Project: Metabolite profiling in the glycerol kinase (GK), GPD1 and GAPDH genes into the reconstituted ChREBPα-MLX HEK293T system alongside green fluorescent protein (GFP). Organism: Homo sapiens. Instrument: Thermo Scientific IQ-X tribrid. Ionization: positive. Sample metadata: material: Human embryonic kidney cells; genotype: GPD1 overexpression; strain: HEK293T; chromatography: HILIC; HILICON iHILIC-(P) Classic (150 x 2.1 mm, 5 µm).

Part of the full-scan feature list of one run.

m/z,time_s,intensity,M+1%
316.212,103,3.1e5,-
239.164,103,3.0e5,-
87.399,103,2.8e5,-
242.139,103,2.6e5,-
221.117,103,2.6e5,-
107.086,103,2.6e5,-
84.620,103,2.5e5,-
84.287,103,2.5e5,-
314.196,103,2.5e5,-
267.122,103,2.4e5,-
353.196,103,2.1e5,-
360.238,103,2.0e5,-
328.176,103,1.9e5,-
212.165,103,1.9e5,-
235.169,103,1.9e5,-
199.133,103,1.8e5,-
221.154,103,1.8e5,-
297.206,103,1.7e5,-
388.234,103,1.7e5,-
290.196,103,1.7e5,-
230.139,103,1.7e5,-
223.169,103,1.6e5,-
355.212,103,1.6e5,-
365.196,103,1.5e5,-
383.207,103,1.4e5,-
161.133,103,1.4e5,-
418.244,103,1.4e5,-
279.196,103,1.4e5,-
197.154,103,1.3e5,-
330.228,103,1.2e5,-
432.260,103,1.2e5,-
257.175,103,1.2e5,-
397.222,103,1.1e5,-
369.191,103,1.1e5,-
363.217,103,8.7e4,-
297.170,104,6.6e5,19
193.122,104,6.5e5,-
251.128,104,6.3e5,-
269.175,104,6.2e5,17
754.537,104,6.1e5,37
690.544,104,6.0e5,40
692.559,104,5.9e5,-
328.223,104,5.8e5,-
744.554,104,5.7e5,48
720.552,104,5.2e5,51
81.396,104,5.2e5,-
692.523,104,5.1e5,-
265.144,104,5.1e5,-
207.138,104,4.8e5,-
113.060,104,4.0e5,-
374.218,104,4.0e5,-
299.149,104,3.4e5,-
84.285,104,3.2e5,-
249.149,104,3.1e5,-
339.180,104,3.0e5,-
297.133,104,2.9e5,-
81.506,104,2.8e5,-
346.186,104,2.8e5,-
228.196,104,2.5e5,-
183.137,104,2.5e5,-
155.070,104,2.3e5,-
285.133,104,2.3e5,-
81.507,104,2.1e5,-
184.073,104,2.0e5,-
311.149,104,2.0e5,-
179.143,104,1.9e5,-
147.117,104,1.8e5,-
175.112,104,1.6e5,-
369.228,104,1.6e5,-
111.044,104,1.5e5,-
165.127,104,1.5e5,-
293.138,104,1.4e5,-
390.249,104,1.4e5,-
233.154,104,1.4e5,-
217.122,104,1.3e5,-
337.164,104,1.2e5,-
143.107,104,1.1e5,-
137.096,106,6.6e5,-
237.149,106,6.4e5,-
243.123,106,6.3e5,-
255.159,106,6.2e5,-
315.180,106,6.0e5,22
167.107,106,5.3e5,-
205.122,106,5.2e5,-
109.101,106,4.8e5,-
251.164,106,4.6e5,20
770.510,106,4.2e5,-
235.133,106,4.0e5,-
279.093,106,3.9e5,-
227.091,106,3.9e5,-
327.180,106,3.9e5,-
341.196,106,3.8e5,-
123.117,106,3.7e5,-
243.159,106,3.2e5,-
125.096,106,3.2e5,-
151.112,106,3.1e5,-
169.122,106,3.1e5,-
798.540,106,3.1e5,-
237.112,106,2.9e5,-
376.233,106,2.6e5,-
